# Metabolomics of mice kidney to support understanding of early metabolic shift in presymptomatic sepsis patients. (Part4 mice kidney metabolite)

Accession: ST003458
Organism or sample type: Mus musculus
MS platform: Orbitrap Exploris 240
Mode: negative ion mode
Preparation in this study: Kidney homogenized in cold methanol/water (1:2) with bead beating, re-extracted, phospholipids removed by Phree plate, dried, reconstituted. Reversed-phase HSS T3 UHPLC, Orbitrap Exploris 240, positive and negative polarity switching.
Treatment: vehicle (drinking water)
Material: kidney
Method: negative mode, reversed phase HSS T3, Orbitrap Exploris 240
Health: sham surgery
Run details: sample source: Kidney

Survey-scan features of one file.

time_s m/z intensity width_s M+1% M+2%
157 270.911 4.8e4 6 - -
157 340.945 4.6e4 7 - -
158 217.931 3.0e5 4 - -
158 134.865 2.7e5 4 - -
158 227.960 1.9e5 6 - -
158 262.015 1.8e5 5 9 13
158 208.910 1.6e5 6 - -
158 290.010 1.6e5 5 - -
158 312.911 1.4e5 4 - -
158 348.888 1.4e5 4 14 71
158 253.909 1.4e5 4 - -
158 275.906 1.4e5 6 - -
158 250.905 1.3e5 5 - -
158 439.032 1.2e5 4 33 -
158 385.891 1.2e5 4 19 -
158 210.907 1.1e5 6 - -
158 244.004 9.0e4 6 - -
158 219.928 8.2e4 4 - -
158 373.890 7.9e4 5 - -
158 255.905 7.5e4 4 - -
158 322.940 7.0e4 5 - -
158 225.934 6.7e4 4 - -
158 286.882 6.7e4 5 - -
158 313.880 6.2e4 6 - -
158 548.825 5.1e4 5 - -
158 343.971 5.0e4 4 - -
158 270.963 4.8e4 6 - -
158 307.994 4.4e4 3 - -
158 344.887 4.4e4 6 - -
158 314.908 4.4e4 4 - -
158 285.935 4.1e4 7 - -
158 345.052 4.1e4 4 - -
158 410.922 4.1e4 4 - -
158 256.894 2.2e5 5 - -
158 302.136 1.9e5 4 14 11
158 311.883 1.1e5 5 - -
158 136.863 9.5e4 4 - -
158 277.903 5.0e4 5 - -
158 268.963 4.6e4 5 - -
158 366.893 4.1e4 6 - -
158 385.936 4.0e4 4 - -
158 301.976 4.0e4 3 - -
158 216.009 3.9e4 4 - -
159 257.819 1.1e5 26 - -
159 255.822 1.1e5 25 - -
159 243.062 4.3e4 4 - -
161 116.929 2.8e5 9 - -
161 163.847 2.7e5 11 - -
161 119.908 1.3e5 6 - -
161 171.947 1.3e5 4 - -
161 201.957 1.1e5 3 - -
161 134.895 8.0e4 3 - -
161 101.934 8.0e4 3 - -
161 99.926 7.1e4 5 - -
161 115.921 6.2e4 5 - -
161 157.968 5.3e4 3 - -
162 283.856 8.6e4 11 - -
162 102.934 8.0e4 4 - -
164 293.885 1.2e5 11 12 -
164 265.890 1.0e5 11 - -
164 228.846 1.0e5 11 - -
164 303.913 9.5e4 11 - -
164 252.916 7.2e4 10 - -
164 122.894 5.0e4 40 - -
164 267.887 4.1e4 11 - -
164 275.919 9.0e4 11 - -
164 242.887 5.9e4 11 - -
167 248.904 1.0e5 10 - -
167 102.949 2.7e5 39 - -
167 102.934 7.0e4 4 - -
167 267.146 5.4e4 4 - -
171 291.920 3.3e5 5 8 -
171 310.932 2.6e5 5 10 37
171 285.931 2.0e5 5 9 -
171 323.903 1.8e5 5 7 98
171 365.942 1.7e5 5 11 31
171 295.960 9.4e4 5 - -
171 171.947 8.7e4 5 - -
171 375.971 7.3e4 5 - -
171 320.961 7.0e4 5 - -
171 305.988 5.4e4 6 - -
171 319.984 5.4e4 2 - -
171 407.908 4.3e4 5 - -
171 279.030 4.3e4 4 - -
171 314.945 4.2e4 6 - -
171 263.994 4.1e4 5 - -
171 201.957 3.8e4 10 - -
172 253.965 6.0e4 6 - -
172 327.897 5.5e4 5 - -
172 275.994 4.3e4 4 - -
176 116.929 3.1e5 14 - -
180 148.879 1.1e5 70 - -
180 260.125 4.4e4 5 - -
183 245.114 3.0e5 5 9 -
183 102.934 7.5e4 13 - -
183 315.864 4.1e4 56 - -
185 311.974 6.0e4 6 - -
185 322.002 5.7e4 5 - -
185 332.031 5.4e4 5 - -
185 313.971 4.2e4 4 - -
186 116.929 2.8e5 8 - -
186 123.902 1.7e5 16 - -
189 227.901 4.5e4 50 - -
190 317.937 7.6e4 5 - -
192 267.887 4.4e4 56 - -
192 177.845 4.0e4 67 - -
193 161.850 2.6e5 57 - -
193 187.874 2.1e5 68 - -
193 238.875 1.5e5 68 - -
193 189.871 1.5e5 57 - -
193 265.890 1.2e5 57 - -
193 203.844 4.6e4 55 - -
193 230.843 6.9e4 38 - -
196 304.145 5.3e4 5 - -
198 150.877 4.2e4 67 - -
199 143.884 1.1e5 67 - -
200 285.853 5.7e4 56 - -
201 126.874 4.7e4 57 - -
202 101.934 8.4e4 3 - -
202 171.879 5.9e4 58 - -
202 102.949 3.1e5 40 - -
202 169.907 7.5e4 68 - -
202 245.114 4.3e4 7 - -
203 173.987 1.3e5 4 - -
203 309.856 4.9e4 70 - -
203 146.931 4.6e4 21 - -
203 173.876 3.9e4 54 - -
204 145.941 4.6e4 51 - -
207 123.902 1.8e5 24 - -
207 157.863 5.7e4 56 - -
207 237.930 4.7e4 52 - -
208 153.913 1.7e5 69 - -
209 463.793 4.9e4 69 - -
210 244.130 8.5e4 5 - -
211 195.907 4.1e4 67 - -
211 144.923 2.2e5 19 10 -
211 85.947 1.4e5 8 - -
211 155.910 6.0e4 67 - -
211 163.897 4.6e4 5 - -
212 223.902 1.4e5 68 - -
212 226.900 7.6e4 67 - -
212 338.859 5.9e4 79 - -
213 173.093 1.8e5 5 9 -
213 511.792 1.4e5 78 - -
213 307.856 1.4e5 82 - -
213 656.715 1.3e5 31 - -
213 336.859 1.3e5 93 - -
213 465.787 1.2e5 70 - -
213 157.872 8.4e4 9 - -
213 203.104 4.8e4 5 - -
213 145.941 4.6e4 11 - -
214 163.941 2.4e5 79 - -
214 91.912 9.5e4 78 - -
214 102.934 9.3e4 6 - -
214 205.936 5.1e4 68 - -
214 133.907 1.3e5 77 - -
214 275.919 1.2e5 67 - -
215 199.899 2.0e5 68 - -
215 252.916 8.6e4 67 - -
215 220.909 7.5e4 67 - -
216 453.786 5.9e4 68 - -
217 173.926 2.1e5 59 - -
217 119.908 1.6e5 3 - -
217 115.921 7.8e4 3 - -
217 134.895 6.4e4 3 - -
217 130.936 5.6e4 5 - -
217 159.860 4.4e4 56 - -
217 98.939 3.8e4 5 - -
218 102.934 7.6e4 4 - -
218 494.790 5.8e4 71 - -
219 498.785 6.3e4 67 - -
219 500.784 4.8e4 56 - -
221 213.873 1.3e5 57 - -
221 134.047 1.8e5 5 - -
221 293.885 1.4e5 57 - -
221 295.882 5.2e4 56 - -
221 257.857 4.2e4 82 - -
222 219.863 2.2e5 58 - -
222 210.880 7.4e4 57 - -
225 102.934 7.6e4 8 - -
227 244.130 2.3e5 5 13 -
228 165.005 3.2e5 5 - -
228 237.934 1.2e5 4 - -
228 227.905 1.1e5 4 - -
228 229.902 7.6e4 4 - -
228 247.963 1.0e5 5 - -
230 117.936 4.3e4 85 - -
230 360.099 2.9e5 3 - -
230 264.981 2.2e5 4 - -
230 342.997 2.2e5 4 - -
230 132.868 2.1e5 7 - -
230 276.018 1.4e5 5 - -
230 433.948 1.2e5 4 25 -
230 254.952 1.2e5 4 - -
230 231.020 1.1e5 4 - -
230 389.003 1.1e5 4 13 -
230 596.882 1.0e5 4 31 -
230 332.969 8.9e4 4 - -
230 213.918 7.9e4 5 - -
230 474.092 7.4e4 3 - -
230 406.104 6.6e4 3 - -
230 266.978 6.5e4 4 - -
230 136.863 6.4e4 7 - -
230 256.948 6.3e4 4 - -
230 220.991 6.2e4 4 - -
230 428.086 6.1e4 3 - -
230 287.987 6.1e4 4 - -
230 292.926 5.2e4 4 - -
230 265.989 5.1e4 3 - -
230 321.015 5.1e4 4 - -
230 421.948 4.5e4 4 - -
230 290.929 4.4e4 4 - -
230 273.014 4.3e4 4 - -
230 316.109 4.3e4 3 - -
230 284.025 4.3e4 4 - -
231 346.056 7.4e4 6 - -
231 392.945 4.8e4 4 - -
231 143.952 4.0e4 4 - -
233 123.902 1.9e5 45 - -
233 125.899 6.4e4 83 - -
233 136.902 4.8e4 77 - -
235 102.934 7.2e4 9 - -
235 240.872 5.6e4 68 - -
236 242.887 6.8e4 67 - -
236 116.929 3.1e5 24 - -
236 119.908 1.3e5 5 - -
236 101.934 6.8e4 5 - -
236 163.897 5.3e4 5 - -
236 115.921 5.0e4 7 - -
236 145.941 4.6e4 23 - -
237 352.853 8.7e4 10 - -
237 230.114 5.4e4 5 - -
237 182.897 4.4e4 77 - -
239 179.936 1.7e5 92 - -
239 303.913 1.2e5 67 - -
239 248.904 1.1e5 67 - -
239 496.790 5.0e4 79 - -
240 102.934 7.0e4 8 - -
241 353.060 2.3e5 6 - -
241 606.944 1.2e5 6 29 -
241 343.031 9.5e4 6 34 -
241 267.012 9.3e4 6 - -
241 157.931 4.3e4 8 - -
241 320.864 4.0e4 20 - -
242 494.217 3.3e5 4 19 -
242 331.078 2.5e5 5 11 -
242 521.382 1.9e5 3 - -
242 276.052 1.9e5 3 - -
242 162.839 1.7e5 6 - -
242 448.212 1.4e5 4 21 -
242 277.041 1.3e5 6 - -
242 126.881 1.1e5 6 - -
242 298.050 9.8e4 6 - -
242 128.878 8.0e4 5 - -
242 172.868 6.5e4 17 - -
242 403.008 6.3e4 6 - -
242 702.096 6.1e4 4 35 -
242 424.235 5.8e4 3 - -
242 432.011 5.4e4 5 - -
242 164.836 5.4e4 8 - -
242 393.202 4.3e4 4 - -
242 339.838 4.3e4 6 - -
242 140.150 4.3e4 6 - -
242 397.277 4.3e4 3 - -
242 233.051 4.1e4 4 - -
242 397.214 4.1e4 3 - -
242 398.005 4.0e4 6 - -
242 326.206 4.0e4 3 - -
242 329.099 3.9e4 3 - -
242 286.081 3.2e5 5 7 11
242 444.011 2.2e5 5 26 8
242 425.224 2.2e5 3 - -
242 336.235 2.1e5 3 13 -
242 301.104 1.8e5 6 16 -
242 370.195 1.6e5 4 14 35
242 231.054 1.4e5 5 - -
242 399.065 1.4e5 6 11 -
242 187.109 1.2e5 4 - -
242 294.088 1.1e5 4 10 -
242 283.077 1.0e5 6 - -
242 378.229 9.0e4 3 - -
242 300.992 7.3e4 7 - -
242 302.989 6.7e4 6 - -
242 520.375 6.3e4 3 - -
242 240.076 6.2e4 4 - -
242 302.063 5.9e4 6 - -
242 484.189 5.7e4 4 - -
242 335.228 5.4e4 3 - -
242 475.376 5.2e4 3 - -
242 266.023 5.0e4 4 - -
242 589.369 4.6e4 3 - -
242 278.049 4.5e4 3 - -
242 416.201 4.2e4 4 - -
242 447.206 3.9e4 3 - -
243 284.066 2.6e5 4 - -
243 265.015 1.6e5 6 - -
243 493.211 7.8e4 5 - -
243 378.212 6.1e4 3 - -
243 369.189 4.4e4 3 - -
244 134.865 1.7e5 14 - -
244 274.037 6.2e4 4 - -
244 352.053 4.5e4 4 - -
245 101.934 6.3e4 5 - -
245 122.894 6.2e4 11 - -
246 141.913 7.1e4 83 - -
246 223.902 1.6e5 6 - -
246 275.919 1.2e5 6 - -
246 303.913 1.1e5 6 - -
246 265.890 1.1e5 6 - -
246 145.881 5.2e4 7 - -
246 257.819 4.5e4 6 - -
246 498.785 4.3e4 6 - -
246 171.879 4.2e4 6 - -
246 295.882 4.1e4 5 - -
246 309.856 4.0e4 6 - -
247 187.874 1.8e5 6 - -
247 161.850 1.8e5 6 - -
247 219.863 1.7e5 6 - -
247 163.847 1.7e5 6 - -
247 209.834 1.5e5 6 - -
247 238.875 1.3e5 6 - -
247 293.885 1.2e5 5 - -
247 189.871 1.1e5 6 - -
247 123.878 9.4e4 6 - -
247 213.873 9.1e4 6 - -
247 252.916 8.6e4 6 - -
247 228.846 7.4e4 6 - -
247 242.887 6.7e4 6 - -
247 283.856 6.3e4 6 - -
247 155.910 5.9e4 6 - -
247 210.879 5.8e4 6 - -
247 165.844 5.6e4 6 - -
247 255.822 4.3e4 6 - -
247 230.843 4.3e4 6 - -
247 290.916 4.2e4 5 - -
247 285.853 3.9e4 5 - -
247 160.893 3.9e4 9 - -
248 248.904 9.9e4 6 - -
248 656.715 9.4e4 6 29 16
248 102.934 7.4e4 24 - -
248 169.907 6.4e4 6 - -
248 162.893 5.6e4 28 - -
248 240.872 4.7e4 6 - -
248 453.786 4.6e4 6 - -
249 101.941 1.9e5 100 - -
249 213.918 1.1e5 8 - -
249 274.859 9.8e4 47 14 -
249 158.908 9.6e4 20 - -
249 203.889 5.7e4 29 - -
250 143.935 1.9e5 24 - -
250 596.882 1.5e5 8 28 -
250 256.949 8.4e4 7 - -
250 146.931 6.2e4 23 - -
251 166.051 2.1e5 11 10 -
251 370.162 1.2e5 5 18 -
251 292.000 7.0e4 7 - -
251 416.167 5.5e4 5 - -
251 314.094 4.4e4 5 - -
251 423.095 4.1e4 5 - -
251 321.015 2.8e5 6 13 -
251 273.015 1.6e5 6 - -
251 103.920 1.2e5 7 - -
251 576.283 1.0e5 3 - -
251 608.121 1.0e5 4 36 -
251 222.988 9.9e4 5 - -
251 377.151 9.4e4 5 26 -
251 213.010 9.1e4 5 - -
251 87.925 8.3e4 7 - -
251 130.087 8.2e4 5 - -
251 481.165 6.9e4 3 - -
251 396.076 6.4e4 5 24 29
251 508.184 5.5e4 3 - -
251 693.210 5.2e4 3 - -
251 489.198 5.0e4 3 - -
251 232.028 4.5e4 7 - -
251 106.944 4.2e4 32 - -
251 217.004 4.1e4 4 - -
251 571.132 3.9e4 3 - -
252 428.086 3.2e5 5 21 -
252 358.103 3.1e5 4 16 -
252 220.991 3.1e5 5 - -
252 265.989 3.0e5 5 9 36
252 284.025 2.5e5 5 13 9
252 852.299 1.7e5 3 48 11
252 559.181 1.5e5 4 24 -
252 681.971 1.5e5 5 30 10
252 254.952 1.4e5 7 - -
252 306.080 1.3e5 5 - -
252 404.109 1.2e5 5 19 -
252 377.089 1.0e5 5 - -
252 89.941 9.8e4 5 - -
252 387.943 9.6e4 5 18 -
252 317.021 8.4e4 5 - -
252 319.036 8.1e4 5 - -
252 523.032 8.0e4 5 - -
252 519.037 7.9e4 3 36 -
252 363.107 7.6e4 5 - -
252 314.114 7.4e4 3 - -
252 255.960 7.4e4 5 - -
252 373.076 7.4e4 5 23 -
